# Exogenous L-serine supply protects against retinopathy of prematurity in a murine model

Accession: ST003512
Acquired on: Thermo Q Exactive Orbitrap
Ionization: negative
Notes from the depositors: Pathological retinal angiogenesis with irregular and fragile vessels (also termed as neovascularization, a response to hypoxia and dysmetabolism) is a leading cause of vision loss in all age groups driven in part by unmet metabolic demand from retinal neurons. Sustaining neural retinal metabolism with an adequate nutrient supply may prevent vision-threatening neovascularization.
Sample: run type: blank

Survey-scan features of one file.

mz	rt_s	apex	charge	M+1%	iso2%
84.7048	1087	6.4e3	-	-	-
69.9172	1087	5.7e3	-	-	-
94.9622	1088	3.2e4	-	-	-
120.0198	1088	2.2e4	-	-	-
108.0189	1088	1.5e4	-	-	-
175.0611	1088	1.1e4	-	-	-
149.0454	1088	9.2e3	-	-	-
174.9728	1088	5.5e3	-	-	-
78.3847	1089	6.6e3	-	-	-
268.9230	1089	5.6e3	-	-	-
172.9149	1091	2.2e4	-	-	-
161.0454	1091	7.1e3	-	-	-
166.0607	1091	5.6e3	-	-	-
200.0926	1091	5.6e3	-	-	-
154.9106	1094	1.1e4	-	-	-
342.9965	1094	6.1e3	-	-	-
334.8717	1094	6.0e3	-	-	-
173.9606	1096	7.2e3	-	-	-
84.7040	1096	6.5e3	-	-	-
235.1690	1096	5.2e3	-	-	-
78.3843	1098	7.0e3	-	-	-
152.0451	1099	5.9e3	-	-	-
119.0235	1100	6.6e3	-	-	-
84.7051	1100	6.4e3	-	-	-
129.0179	1100	5.1e3	-	-	-
332.8828	1102	8.2e3	-	-	-
274.9050	1102	6.9e3	-	-	-
341.1076	1102	5.5e3	-	-	-
277.9992	1102	5.2e3	-	-	-
221.9394	1105	5.5e3	-	-	-
94.9959	1106	3.3e4	-	-	-
149.0454	1106	9.7e3	-	-	-
175.0418	1109	5.4e3	-	-	-
176.9278	1110	2.2e4	-	-	-
218.9749	1110	1.5e4	-	-	-
207.8285	1110	1.3e4	-	-	-
154.9117	1110	9.7e3	-	-	-
76.9567	1110	8.0e3	-	-	-
173.9605	1110	8.0e3	-	-	-
232.8945	1110	5.8e3	-	-	-
78.3852	1110	5.5e3	-	-	-
195.9380	1111	1.3e4	-	-	-
358.8791	1111	5.7e3	-	-	-
172.9975	1113	2.1e4	-	-	-
154.9807	1113	1.1e4	-	-	-
119.0390	1113	9.6e3	-	-	-
76.9809	1113	9.2e3	-	-	-
69.9169	1114	5.3e3	-	-	-
134.0449	1116	7.0e3	-	-	-
152.0451	1116	6.4e3	-	-	-
136.9350	1117	1.7e4	-	-	-
90.0085	1118	2.3e4	-	-	-
149.0453	1118	1.3e4	-	-	-
107.0237	1118	1.3e4	-	-	-
161.0455	1118	9.5e3	-	-	-
117.0191	1118	8.1e3	-	-	-
184.0614	1118	7.9e3	-	-	-
188.0564	1118	6.7e3	-	-	-
214.0720	1120	7.1e3	-	-	-
225.0881	1121	6.3e3	-	-	-
210.0771	1121	6.0e3	-	-	-
93.0081	1121	5.9e3	-	-	-
84.7049	1121	5.9e3	-	-	-
171.0663	1123	1.7e4	-	-	-
159.0662	1123	1.6e4	-	-	-
191.0923	1123	6.1e3	-	-	-
158.9238	1124	2.9e4	-	-	-
183.0661	1124	5.4e3	-	-	-
384.8024	1125	6.9e3	-	-	-
134.0408	1125	5.4e3	-	-	-
269.2474	1125	5.1e3	-	-	-
148.0501	1127	3.4e4	-	-	-
160.0501	1127	1.1e4	-	-	-
133.0393	1127	8.0e3	-	-	-
173.0818	1127	7.5e3	-	-	-
156.0553	1127	6.8e3	-	-	-
119.0236	1127	6.4e3	-	-	-
116.0240	1127	6.4e3	-	-	-
146.0345	1127	6.1e3	-	-	-
135.0549	1127	5.8e3	-	-	-
174.0770	1127	5.7e3	-	-	-
193.0716	1127	5.1e3	-	-	-
172.9150	1128	2.4e4	-	-	-
340.8387	1128	2.1e4	-	-	-
130.0396	1128	2.1e4	-	-	-
362.8208	1128	1.4e4	-	-	-
108.0190	1128	1.3e4	-	-	-
216.9204	1128	1.3e4	-	-	-
175.0611	1128	1.3e4	-	-	-
95.0237	1128	1.1e4	-	-	-
149.0455	1128	9.3e3	-	-	-
201.0767	1128	7.0e3	-	-	-
158.0457	1128	5.7e3	-	-	-
118.9925	1129	8.1e3	-	-	-
89.0132	1131	5.9e3	-	-	-
94.9628	1132	3.0e4	-	-	-
213.0880	1132	5.3e3	-	-	-
94.9962	1134	3.3e4	-	-	-
172.9976	1134	2.0e4	-	-	-
154.9808	1134	1.1e4	-	-	-
76.9809	1134	8.8e3	-	-	-
78.3840	1134	6.2e3	-	-	-
180.9900	1134	5.5e3	-	-	-
236.9201	1135	6.8e3	-	-	-
121.0198	1135	5.8e3	-	-	-
134.0456	1136	7.3e3	-	-	-
220.1774	1136	5.7e3	-	-	-
94.9622	1138	3.2e4	-	-	-
120.0189	1138	2.9e4	-	-	-
172.9149	1138	2.3e4	-	-	-
154.9105	1138	1.1e4	-	-	-
167.9856	1138	6.7e3	-	-	-
81.0445	1139	1.7e4	-	-	-
175.0612	1139	1.3e4	-	-	-
124.0502	1139	1.3e4	-	-	-
149.0455	1139	8.3e3	-	-	-
161.0455	1139	8.0e3	-	-	-
174.0658	1139	5.9e3	-	-	-
108.0382	1140	7.0e3	-	-	-
94.9962	1143	3.3e4	-	-	-
268.9068	1143	1.3e4	-	-	-
119.0388	1143	9.4e3	-	-	-
115.9382	1143	5.5e3	-	-	-
157.9422	1143	5.2e3	-	-	-
149.0454	1145	8.5e3	-	-	-
221.9393	1145	5.7e3	-	-	-
94.9628	1147	3.1e4	-	-	-
154.9117	1147	9.1e3	-	-	-
99.0186	1149	5.5e3	-	-	-
314.8722	1150	6.0e3	-	-	-
216.9204	1153	1.3e4	-	-	-
175.0607	1156	5.7e3	-	-	-
149.0452	1156	5.3e3	-	-	-
187.0610	1157	6.4e3	-	-	-
214.0719	1157	6.1e3	-	-	-
180.9900	1157	5.7e3	-	-	-
78.3843	1161	6.6e3	-	-	-
84.7036	1164	6.0e3	-	-	-
94.9957	1167	3.2e4	-	-	-
94.9628	1167	2.7e4	-	-	-
189.0769	1167	8.2e3	-	-	-
149.0450	1167	5.6e3	-	-	-
188.9642	1168	2.7e4	-	-	-
334.8718	1169	5.8e3	-	-	-
134.0457	1171	7.6e3	-	-	-
354.8645	1172	7.1e3	-	-	-
124.0059	1174	5.3e3	-	-	-
94.9623	1175	3.4e4	-	-	-
172.9151	1175	2.4e4	-	-	-
147.0283	1175	1.0e4	-	-	-
76.9564	1175	9.4e3	-	-	-
148.9717	1178	1.7e4	-	-	-
150.9366	1180	1.6e4	-	-	-
190.9292	1180	1.1e4	-	-	-
172.9276	1180	1.0e4	-	-	-
168.9473	1182	1.9e4	-	-	-
154.9116	1182	9.7e3	-	-	-
76.9567	1182	8.1e3	-	-	-
118.9924	1182	8.0e3	-	-	-
134.0454	1182	7.8e3	-	-	-
189.0767	1182	6.0e3	-	-	-
116.0240	1182	5.9e3	-	-	-
178.9823	1183	3.4e4	-	-	-
136.9350	1183	1.6e4	-	-	-
254.9054	1185	1.4e4	-	-	-
216.9204	1185	1.4e4	-	-	-
283.0299	1185	7.2e3	-	-	-
149.0453	1185	6.1e3	-	-	-
198.9897	1186	1.8e4	-	-	-
78.3847	1186	6.7e3	-	-	-
164.9379	1186	6.1e3	-	-	-
84.7050	1187	6.3e3	-	-	-
76.9812	1189	8.4e3	-	-	-
172.9154	1193	2.7e4	-	-	-
88.4894	1193	5.4e3	-	-	-
136.9351	1196	1.8e4	-	-	-
94.9957	1197	3.1e4	-	-	-
283.8001	1197	6.2e3	-	-	-
234.9276	1198	8.9e3	-	-	-
214.9127	1198	7.1e3	-	-	-
78.3842	1198	6.7e3	-	-	-
293.8898	1200	2.9e4	-	-	-
167.9818	1201	3.0e4	-	-	-
172.9981	1201	2.1e4	-	-	-
119.0391	1201	9.4e3	-	-	-
154.9807	1203	1.2e4	-	-	-
167.9856	1203	6.5e3	-	-	-
204.9382	1204	5.9e3	-	-	-
221.9397	1204	5.5e3	-	-	-
170.0809	1204	5.3e3	-	-	-
184.9928	1205	1.9e4	-	-	-
207.8285	1205	1.4e4	-	-	-
154.9107	1205	1.2e4	-	-	-
118.9918	1205	9.9e3	-	-	-
334.8786	1205	6.9e3	-	-	-
192.9836	1205	5.3e3	-	-	-
197.9924	1207	2.7e4	-	-	-
370.8675	1207	2.6e4	-	-	-
304.9266	1208	2.4e4	-	-	-
187.8650	1208	1.4e4	-	-	-
134.0454	1209	7.7e3	-	-	-
312.8976	1211	1.4e4	-	-	-
190.9172	1211	5.7e3	-	-	-
69.9174	1211	5.2e3	-	-	-
316.9265	1212	5.5e3	-	-	-
244.9598	1214	2.8e4	-	-	-
311.9004	1214	2.4e4	-	-	-
147.0283	1214	9.6e3	-	-	-
94.9956	1216	3.4e4	-	-	-
172.9967	1216	1.9e4	-	-	-
88.4891	1216	5.1e3	-	-	-
257.9594	1218	8.1e3	-	-	-
189.0766	1218	5.6e3	-	-	-
78.3842	1219	6.5e3	-	-	-
163.1113	1219	5.4e3	-	-	-
168.9792	1220	2.1e4	-	-	-
227.0344	1220	5.1e3	-	-	-
226.9491	1222	1.5e4	-	-	-
154.9808	1222	1.2e4	-	-	-
76.9808	1222	9.3e3	-	-	-
175.9528	1222	9.2e3	-	-	-
173.9605	1222	8.5e3	-	-	-
210.9124	1223	2.2e4	-	-	-
294.8869	1223	2.0e4	-	-	-
305.9261	1223	6.6e3	-	-	-
149.0451	1225	5.9e3	-	-	-
372.8643	1225	5.5e3	-	-	-
228.9141	1226	1.9e4	-	-	-
192.9018	1226	8.7e3	-	-	-
270.8794	1226	6.3e3	-	-	-
334.9372	1227	1.6e4	-	-	-
150.9455	1227	6.1e3	-	-	-
69.9171	1227	5.2e3	-	-	-
78.3837	1229	6.2e3	-	-	-
88.4884	1229	5.6e3	-	-	-
131.0811	1230	2.3e4	-	-	-
154.9814	1231	1.1e4	-	-	-
189.0767	1231	6.9e3	-	-	-
146.0344	1231	5.4e3	-	-	-
186.0771	1234	8.0e3	-	-	-
205.8312	1236	3.4e4	-	-	-
172.9982	1236	2.0e4	-	-	-
398.8230	1236	1.6e4	-	-	-
250.9051	1236	1.2e4	-	-	-
256.9011	1236	1.1e4	-	-	-
76.9809	1236	9.5e3	-	-	-
134.0457	1236	7.5e3	-	-	-
177.0767	1236	5.6e3	-	-	-
221.9402	1236	5.6e3	-	-	-
180.9899	1236	5.5e3	-	-	-
132.8664	1237	3.1e4	-	-	-
235.9522	1237	2.0e4	-	-	-
134.8634	1237	1.9e4	-	-	-
313.9297	1237	1.8e4	-	-	-
224.8021	1237	1.4e4	-	-	-
147.0284	1237	7.5e3	-	-	-
136.8617	1237	7.3e3	-	-	-
221.7991	1237	6.5e3	-	-	-
134.8647	1237	6.3e3	-	-	-
277.9993	1237	6.3e3	-	-	-
168.0037	1237	5.5e3	-	-	-
172.9277	1238	1.2e4	-	-	-
173.9605	1238	6.8e3	-	-	-
232.8945	1238	5.4e3	-	-	-
172.9158	1240	2.4e4	-	-	-
154.9115	1240	1.2e4	-	-	-
111.0186	1240	6.9e3	-	-	-
134.0456	1240	6.6e3	-	-	-
120.0189	1242	2.7e4	-	-	-
114.9003	1242	1.2e4	-	-	-
235.9198	1242	7.4e3	-	-	-
222.9135	1244	3.3e4	-	-	-
216.9204	1244	1.4e4	-	-	-
316.8766	1245	1.1e4	-	-	-
236.9199	1245	5.4e3	-	-	-
149.0451	1247	6.2e3	-	-	-
234.9310	1248	3.3e4	-	-	-
134.0456	1248	8.8e3	-	-	-
88.4881	1248	5.6e3	-	-	-
94.9626	1249	3.4e4	-	-	-
101.0050	1249	7.7e3	-	-	-
356.8604	1251	6.2e3	-	-	-
95.9843	1251	6.0e3	-	-	-
196.9343	1252	1.6e4	-	-	-
84.7062	1252	6.3e3	-	-	-
94.9958	1254	3.4e4	-	-	-
258.9021	1254	5.1e3	-	-	-
158.9426	1255	5.3e3	-	-	-
220.1455	1256	5.2e3	-	-	-
156.9535	1258	3.1e4	-	-	-
256.9131	1258	1.0e4	-	-	-
224.9145	1259	8.6e3	-	-	-
154.9117	1259	7.8e3	-	-	-
118.9925	1259	7.5e3	-	-	-
294.7639	1259	5.8e3	-	-	-
76.9567	1260	7.6e3	-	-	-
84.7073	1260	6.3e3	-	-	-
172.9144	1262	1.3e4	-	-	-
78.3843	1265	6.0e3	-	-	-
222.9255	1266	1.0e4	-	-	-
272.9205	1266	8.6e3	-	-	-
94.9622	1267	3.3e4	-	-	-
118.9917	1267	9.3e3	-	-	-
76.9563	1267	8.5e3	-	-	-
69.9170	1267	5.2e3	-	-	-
300.9029	1270	1.6e4	-	-	-
228.9568	1270	1.1e4	-	-	-
274.9237	1270	1.1e4	-	-	-
94.9628	1272	2.6e4	-	-	-
116.8985	1272	5.3e3	-	-	-
322.8849	1274	1.6e4	-	-	-
262.9181	1274	8.2e3	-	-	-
264.9071	1276	5.6e3	-	-	-
150.9964	1276	5.2e3	-	-	-
216.0877	1276	5.1e3	-	-	-
149.0454	1277	6.2e3	-	-	-
122.0346	1281	1.9e4	-	-	-
163.0611	1281	1.8e4	-	-	-
92.0241	1281	1.2e4	-	-	-
118.0396	1281	1.1e4	-	-	-
90.0084	1281	9.4e3	-	-	-
159.0662	1281	9.2e3	-	-	-
121.0393	1281	8.2e3	-	-	-
189.0767	1281	7.0e3	-	-	-
112.9842	1281	5.6e3	-	-	-
145.0505	1283	2.3e4	-	-	-
148.0501	1283	1.9e4	-	-	-
120.0552	1283	1.2e4	-	-	-
133.0505	1283	1.1e4	-	-	-
162.0658	1283	8.9e3	-	-	-
68.0129	1283	8.0e3	-	-	-
95.0237	1283	7.0e3	-	-	-
175.0611	1283	7.0e3	-	-	-
137.0342	1283	6.8e3	-	-	-
394.8495	1283	5.6e3	-	-	-
118.9925	1284	6.8e3	-	-	-
76.9568	1284	6.2e3	-	-	-
428.8487	1287	7.9e3	-	-	-
288.8854	1287	5.4e3	-	-	-
149.0452	1288	5.9e3	-	-	-
173.9606	1288	5.4e3	-	-	-
221.9406	1288	5.3e3	-	-	-
362.8774	1289	8.8e3	-	-	-
328.8780	1294	1.8e4	-	-	-
78.3842	1294	6.6e3	-	-	-
368.8821	1294	5.9e3	-	-	-
262.9062	1295	2.8e4	-	-	-
400.8666	1295	1.9e4	-	-	-
172.9158	1295	1.6e4	-	-	-
134.0457	1295	9.0e3	-	-	-
202.9511	1295	6.0e3	-	-	-
406.8670	1295	5.5e3	-	-	-
180.9900	1296	6.0e3	-	-	-
216.9204	1298	1.4e4	-	-	-
172.9981	1298	1.4e4	-	-	-
76.9812	1298	7.4e3	-	-	-
175.0610	1298	6.0e3	-	-	-
84.7051	1299	5.6e3	-	-	-
190.0720	1299	5.5e3	-	-	-
338.8587	1300	9.4e3	-	-	-
294.9286	1300	6.1e3	-	-	-
131.0349	1302	1.3e4	-	-	-
119.0395	1302	8.4e3	-	-	-
108.0189	1302	8.0e3	-	-	-
154.9815	1302	6.7e3	-	-	-
278.8801	1305	9.2e3	-	-	-
154.9113	1305	6.1e3	-	-	-
344.8638	1305	5.9e3	-	-	-
344.8519	1306	9.2e3	-	-	-
278.8921	1306	7.1e3	-	-	-
115.0017	1306	6.7e3	-	-	-
94.9958	1307	3.0e4	-	-	-
238.8994	1307	9.1e3	-	-	-
360.8377	1307	7.1e3	-	-	-
94.9623	1309	3.1e4	-	-	-
254.8735	1309	8.1e3	-	-	-
344.8222	1309	5.3e3	-	-	-
276.8524	1310	1.2e4	-	-	-
328.8484	1310	1.1e4	-	-	-
236.8599	1310	8.7e3	-	-	-
262.8767	1310	7.2e3	-	-	-
134.0456	1310	7.1e3	-	-	-
560.7535	1310	5.3e3	-	-	-
342.8242	1312	1.9e4	-	-	-
382.8167	1312	1.7e4	-	-	-
156.9432	1312	1.6e4	-	-	-
222.8840	1312	8.7e3	-	-	-
464.7620	1312	5.9e3	-	-	-
304.8684	1312	5.7e3	-	-	-
488.7808	1313	9.2e3	-	-	-
448.7885	1314	1.5e4	-	-	-
175.0612	1314	9.1e3	-	-	-
162.9461	1314	7.1e3	-	-	-
84.7052	1314	6.3e3	-	-	-
146.0345	1314	6.2e3	-	-	-
660.7170	1316	8.3e3	-	-	-
198.9039	1316	6.9e3	-	-	-
172.0614	1316	5.9e3	-	-	-
371.8454	1317	9.1e3	-	-	-
550.7872	1317	6.9e3	-	-	-
